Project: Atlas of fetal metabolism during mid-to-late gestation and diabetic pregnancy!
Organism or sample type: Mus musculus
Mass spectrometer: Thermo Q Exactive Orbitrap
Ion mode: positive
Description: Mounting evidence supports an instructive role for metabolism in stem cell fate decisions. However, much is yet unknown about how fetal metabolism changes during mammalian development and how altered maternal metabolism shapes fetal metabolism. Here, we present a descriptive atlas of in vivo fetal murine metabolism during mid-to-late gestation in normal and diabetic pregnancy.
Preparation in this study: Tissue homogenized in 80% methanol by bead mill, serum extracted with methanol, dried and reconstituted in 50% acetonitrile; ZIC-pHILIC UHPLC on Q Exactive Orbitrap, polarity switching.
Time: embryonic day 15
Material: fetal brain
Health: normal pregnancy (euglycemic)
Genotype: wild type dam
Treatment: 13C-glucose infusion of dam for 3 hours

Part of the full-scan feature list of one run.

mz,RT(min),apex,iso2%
649.0211,9.49,3.5e4,-
589.1045,9.49,3.1e4,-
319.1603,9.49,1.9e4,-
596.3109,9.49,1.5e4,-
647.9345,9.49,1.3e4,-
278.2110,9.49,9.3e3,-
525.0286,9.54,2.0e5,-
212.1293,9.54,1.3e5,-
627.9473,9.54,9.3e4,14
529.9863,9.54,7.6e4,-
426.9905,9.54,3.4e4,-
912.0035,9.54,3.4e4,-
289.1137,9.54,2.4e4,-
318.1767,9.54,2.2e4,-
643.9256,9.54,1.8e4,-
97.0281,9.54,1.7e4,-
545.9527,9.54,1.5e4,-
993.7037,9.54,1.5e4,-
993.3039,9.54,1.3e4,-
213.0153,9.54,1.2e4,-
747.9071,9.54,1.2e4,-
104.1105,9.60,1.6e5,-
710.0770,9.60,1.4e5,-
104.1111,9.60,1.4e5,-
104.1036,9.60,1.1e5,-
546.9980,9.60,7.7e4,-
104.1219,9.60,5.9e4,-
104.1122,9.60,4.8e4,-
97.9917,9.60,4.2e4,-
104.1028,9.60,4.1e4,-
104.1152,9.60,3.9e4,-
586.9750,9.60,3.8e4,-
212.0562,9.60,3.4e4,-
212.1367,9.60,3.4e4,-
148.0966,9.60,2.5e4,-
538.0821,9.60,2.5e4,-
596.0607,9.60,2.3e4,-
513.0188,9.60,2.2e4,-
567.9686,9.60,2.2e4,-
871.0602,9.60,2.0e4,-
719.0889,9.60,1.7e4,-
307.9437,9.60,1.6e4,-
680.9249,9.60,1.6e4,-
425.0438,9.60,1.4e4,-
468.0043,9.60,1.2e4,-
654.1842,9.60,9.3e3,-
104.0953,9.65,1.8e5,-
212.1749,9.65,1.3e5,-
177.0504,9.65,1.2e5,-
327.5957,9.65,1.1e5,-
104.1199,9.65,1.0e5,-
319.1128,9.65,9.3e4,-
104.0804,9.65,8.0e4,-
178.0537,9.65,5.3e4,-
260.0525,9.65,5.3e4,-
179.0571,9.65,3.1e4,-
551.9512,9.65,3.0e4,-
152.0562,9.65,2.8e4,-
750.0680,9.65,2.6e4,-
386.0465,9.65,2.3e4,-
710.6487,9.65,2.3e4,-
484.2757,9.65,2.1e4,-
308.2308,9.65,1.7e4,-
214.9706,9.65,8.8e3,-
243.0261,9.71,1.6e5,-
212.0116,9.71,1.2e5,-
212.0598,9.71,1.2e5,-
265.1113,9.71,6.1e4,-
768.0313,9.71,4.4e4,-
221.1490,9.71,3.0e4,-
828.4227,9.71,3.0e4,-
649.9306,9.71,1.5e4,-
336.0684,9.71,1.4e4,-
375.1137,9.77,1.8e5,-
225.0155,9.77,1.7e5,13
709.9339,9.77,1.6e5,-
283.0184,9.77,1.4e5,13
273.1473,9.77,1.2e5,-
709.7906,9.77,1.1e5,-
212.1263,9.77,9.2e4,-
284.0831,9.77,8.6e4,-
281.0730,9.77,7.1e4,-
257.1528,9.77,6.5e4,-
621.0672,9.77,5.3e4,-
264.0468,9.77,4.5e4,-
267.0564,9.77,3.8e4,-
744.0817,9.77,3.5e4,-
262.1388,9.77,3.3e4,-
282.0764,9.77,3.1e4,-
503.1026,9.77,2.8e4,-
127.0390,9.77,2.4e4,-
145.0970,9.77,2.4e4,-
228.0257,9.77,2.4e4,-
300.1913,9.77,2.3e4,-
207.0053,9.77,2.2e4,-
790.0062,9.77,2.0e4,-
249.0462,9.77,1.8e4,-
98.9845,9.77,1.7e4,-
289.0386,9.77,1.7e4,-
402.0553,9.77,1.7e4,-
286.0282,9.77,1.6e4,-
386.2309,9.77,1.5e4,-
245.0330,9.77,1.5e4,-
621.3179,9.83,1.6e5,-
621.1926,9.83,1.1e5,-
290.1452,9.83,7.3e4,-
277.1024,9.83,6.9e4,-
621.8187,9.83,4.0e4,-
827.9216,9.83,3.2e4,-
231.0359,9.83,2.2e4,-
679.2042,9.83,1.6e4,-
247.0934,9.83,1.2e4,-
384.0920,9.83,7.6e3,-
609.1875,9.88,1.9e5,-
276.1549,9.88,1.2e5,-
287.0868,9.88,1.1e5,-
304.1609,9.88,1.1e5,-
621.5684,9.88,8.7e4,-
488.1631,9.88,8.2e4,-
612.1801,9.88,8.0e4,-
516.1849,9.88,7.9e4,-
626.2138,9.88,7.2e4,-
710.3634,9.88,7.2e4,-
117.1024,9.88,6.0e4,-
424.1553,9.88,4.9e4,-
709.6469,9.88,4.4e4,-
322.1236,9.88,4.4e4,-
812.0924,9.88,4.2e4,-
446.1159,9.88,4.1e4,-
587.1094,9.88,3.8e4,-
158.0443,9.88,3.7e4,-
710.5064,9.88,3.6e4,-
565.1268,9.88,3.6e4,-
206.1519,9.88,2.7e4,-
88.0390,9.88,2.7e4,-
269.0763,9.88,2.2e4,-
454.1599,9.88,1.4e4,-
241.0813,9.88,1.4e4,-
117.0660,9.88,1.2e4,-
166.0974,9.88,1.1e4,-
993.5048,9.88,1.1e4,-
129.0659,9.88,1.0e4,-
475.2026,9.93,1.6e5,-
621.4432,9.93,1.5e5,-
336.1394,9.93,1.5e5,-
710.2201,9.93,1.1e5,-
380.1292,9.93,7.9e4,-
263.0868,9.93,7.4e4,-
647.1435,9.93,6.4e4,-
70.1295,9.93,5.9e4,-
547.1636,9.93,5.6e4,-
305.2405,9.93,5.4e4,-
828.0884,9.93,4.0e4,-
349.0613,9.93,3.8e4,-
462.1932,9.93,3.1e4,-
834.0662,9.93,2.7e4,-
394.1447,9.93,2.6e4,-
569.1458,9.93,1.8e4,-
305.0257,9.93,1.8e4,-
368.0936,9.93,1.8e4,-
384.0701,9.93,1.7e4,-
158.0962,9.93,1.0e4,-
173.1170,9.93,9.9e3,-
201.1122,9.93,9.6e3,-
153.0909,9.93,9.4e3,-
147.1126,9.99,1.9e5,-
538.1668,9.99,1.5e5,-
265.0555,9.99,7.0e4,-
447.0383,9.99,2.5e4,-
203.1831,9.99,2.5e4,-
203.2269,9.99,2.4e4,-
187.0001,9.99,2.2e4,-
328.9943,9.99,2.1e4,-
277.1987,9.99,1.8e4,-
189.1344,9.99,9.6e3,-
122.0601,9.99,8.8e3,-
290.0977,10.04,1.6e5,-
192.0501,10.04,9.6e4,-
204.1472,10.04,3.7e4,-
426.0064,10.04,2.9e4,-
212.1173,10.04,2.4e4,-
240.9247,10.04,1.6e4,-
645.1297,10.04,1.5e4,-
291.0818,10.10,6.0e4,-
330.0722,10.10,4.4e4,-
340.0799,10.10,3.1e4,-
218.9838,10.10,3.0e4,-
313.0636,10.10,2.0e4,-
203.1400,10.10,1.9e4,-
395.0858,10.10,1.6e4,-
554.1407,10.10,1.3e4,-
225.1229,10.10,8.3e3,-
200.1280,10.10,8.1e3,-
212.1274,10.15,1.2e5,-
746.0966,10.15,5.6e4,-
301.1519,10.15,4.3e4,-
284.0525,10.15,1.5e4,-
206.0551,10.15,1.2e4,-
203.0525,10.15,9.0e3,-
157.0736,10.15,8.8e3,-
156.1284,10.15,8.4e3,-
134.1175,10.15,8.3e3,-
156.0977,10.15,7.6e3,-
309.1649,10.21,1.5e5,-
238.0375,10.21,1.1e5,-
399.1438,10.21,5.9e4,-
205.1543,10.21,4.6e4,-
313.1748,10.21,3.7e4,-
537.0979,10.21,3.2e4,-
184.1002,10.21,1.4e4,-
333.0859,10.21,1.1e4,-
114.0552,10.21,1.1e4,-
342.0905,10.21,9.8e3,-
179.0483,10.21,9.5e3,-
206.1022,10.21,8.9e3,-
160.1331,10.21,8.8e3,-
134.0811,10.21,8.7e3,-
220.0034,10.21,8.2e3,-
590.0883,10.26,1.1e5,-
250.0505,10.26,1.0e5,-
355.0181,10.26,7.5e4,-
188.1155,10.26,6.4e4,-
651.1094,10.26,5.8e4,-
375.2228,10.26,5.0e4,-
519.1778,10.26,4.5e4,-
382.1997,10.26,4.4e4,-
669.0777,10.26,4.3e4,56
657.1231,10.26,4.2e4,-
372.0447,10.26,3.4e4,-
146.1651,10.26,2.6e4,-
70.5706,10.26,2.6e4,-
824.2452,10.26,2.4e4,-
320.1084,10.26,2.3e4,-
246.1332,10.26,1.8e4,-
484.1157,10.26,1.7e4,-
218.1498,10.26,1.5e4,-
754.1774,10.26,1.4e4,-
993.7046,10.26,1.4e4,-
377.0001,10.26,1.4e4,-
198.1123,10.26,1.1e4,-
274.1757,10.26,1.1e4,-
439.2102,10.26,1.0e4,-
278.2111,10.26,9.5e3,-
226.1071,10.26,8.7e3,-
150.0265,10.26,8.6e3,-
186.1123,10.26,7.3e3,-
264.1588,10.26,7.1e3,-
212.1768,10.32,1.3e5,-
212.0624,10.32,1.1e5,-
277.1024,10.32,6.2e4,-
749.0793,10.32,2.6e4,-
612.1262,10.32,2.0e4,-
143.0814,10.32,2.0e4,-
308.2336,10.32,1.4e4,-
421.3211,10.32,9.0e3,-
315.1577,10.37,1.7e5,-
733.1065,10.37,8.2e4,-
342.2013,10.37,2.9e4,-
212.0781,10.37,2.4e4,-
556.1370,10.37,1.9e4,-
380.0747,10.37,1.8e4,-
755.0895,10.37,1.4e4,-
311.1993,10.37,1.1e4,-
394.1887,10.37,7.5e3,-
128.1071,10.37,7.4e3,-
711.1252,10.43,2.0e5,16
212.1295,10.43,1.3e5,-
248.0761,10.43,1.3e5,-
112.0872,10.43,6.1e4,-
257.1524,10.43,6.1e4,-
249.0714,10.43,5.5e4,-
245.0765,10.43,4.1e4,-
831.0758,10.43,2.1e4,-
285.0689,10.43,2.1e4,-
103.0870,10.43,1.5e4,-
387.1392,10.43,1.1e4,-
202.1071,10.43,8.6e3,-
122.0602,10.43,8.1e3,-
118.1004,10.43,7.9e3,-
92.0710,10.43,6.8e3,-
142.9385,10.49,9.5e4,-
137.9832,10.49,4.6e4,-
244.0232,10.49,2.8e4,-
257.9320,10.49,2.7e4,-
198.9432,10.49,2.7e4,-
260.0010,10.49,2.6e4,-
262.8874,10.49,2.5e4,-
133.0277,10.49,2.3e4,-
158.9124,10.49,2.0e4,-
202.9972,10.49,1.7e4,-
218.9747,10.49,1.7e4,-
243.1370,10.49,1.7e4,-
224.9785,10.49,1.6e4,-
240.9150,10.49,7.7e3,-
118.0727,10.49,7.5e3,-
193.9881,10.54,1.7e4,-
183.9651,10.54,1.6e4,-
264.0533,10.54,1.1e4,-
290.0720,10.54,1.1e4,-
316.9510,10.54,1.0e4,-
240.9566,10.54,9.8e3,-
314.1703,10.54,9.6e3,-
506.9575,10.60,9.7e4,-
547.9709,10.60,8.1e4,17
523.9708,10.60,6.1e4,-
506.9428,10.60,2.8e4,-
250.0377,10.60,2.5e4,-
621.9400,10.60,2.3e4,-
564.9973,10.60,1.9e4,-
164.9204,10.60,1.9e4,-
528.9410,10.60,1.8e4,-
524.9553,10.60,1.6e4,-
561.9680,10.60,1.4e4,-
152.0559,10.60,1.2e4,-
626.9030,10.60,1.1e4,-
286.2007,10.60,6.2e3,-
484.9747,10.65,1.4e5,5
212.1268,10.65,9.0e4,-
212.0590,10.65,8.5e4,-
466.0127,10.65,5.5e4,-
212.1384,10.65,3.5e4,-
563.9482,10.65,1.9e4,-
189.1309,10.65,1.8e4,-
189.1505,10.65,1.7e4,-
254.1608,10.65,1.4e4,-
214.6464,10.65,1.3e4,-
190.1568,10.65,1.3e4,-
604.9194,10.65,1.0e4,-
522.9314,10.65,1.0e4,-
205.1295,10.65,8.7e3,-
528.9236,10.65,8.5e3,-
152.0705,10.65,6.5e3,-
187.0964,10.65,6.0e3,-
212.0684,10.71,1.5e5,-
211.0642,10.71,1.5e5,-
268.0658,10.71,7.0e4,-
213.0708,10.71,5.2e4,-
296.0971,10.71,4.0e4,-
193.0341,10.71,3.4e4,-
256.0298,10.71,3.2e4,-
298.0595,10.71,3.0e4,-
224.0761,10.71,2.9e4,-
299.0627,10.71,2.9e4,-
269.0692,10.71,2.7e4,-
270.0727,10.71,2.5e4,-
238.0918,10.71,2.0e4,-
214.0742,10.71,2.0e4,-
147.0287,10.71,1.9e4,-
297.1003,10.71,1.5e4,-
274.0402,10.71,1.3e4,-
257.0331,10.71,1.3e4,-
194.0375,10.71,1.3e4,-
258.0364,10.71,1.3e4,-
298.1037,10.71,1.3e4,-
569.9524,10.71,1.2e4,-
233.9997,10.71,1.2e4,-
175.0236,10.71,1.1e4,-
270.1806,10.71,9.8e3,-
164.1280,10.71,9.4e3,-
354.0064,10.71,8.6e3,-
160.1080,10.71,8.0e3,-
201.1233,10.71,5.8e3,-
216.0192,10.77,1.9e5,-
217.0226,10.77,1.9e5,-
230.9899,10.77,9.4e4,-
218.0259,10.77,6.5e4,-
297.0563,10.77,6.4e4,-
264.0710,10.77,5.1e4,-
231.9930,10.77,3.4e4,-
236.9979,10.77,3.3e4,-
232.9967,10.77,3.2e4,-
219.0297,10.77,2.1e4,-
286.0529,10.77,2.1e4,-
239.0044,10.77,1.4e4,-
238.0012,10.77,1.3e4,-
300.0658,10.77,1.1e4,-
186.1124,10.77,6.5e3,-
87.0445,10.77,5.9e3,-
341.0026,10.82,5.7e4,17
606.0833,10.82,4.1e4,31
175.1440,10.82,2.6e4,-
298.1867,10.82,1.9e4,-
347.0229,10.82,1.7e4,-
278.0115,10.82,1.6e4,-
609.0927,10.82,1.3e4,-
344.0127,10.82,1.2e4,-
612.1035,10.82,1.0e4,-
191.1276,10.82,9.5e3,-
202.1438,10.82,7.7e3,-
369.2489,10.88,1.5e5,-
406.1449,10.88,3.4e4,-
322.9919,10.88,1.5e4,-
216.1228,10.88,6.3e3,-
483.9910,10.94,1.1e5,-
133.1372,10.94,3.2e4,-
505.9736,10.94,1.5e4,-
213.1205,10.94,9.6e3,-
357.2488,11.00,1.6e5,-
155.0789,11.00,5.5e4,-
133.1138,11.00,3.3e4,-
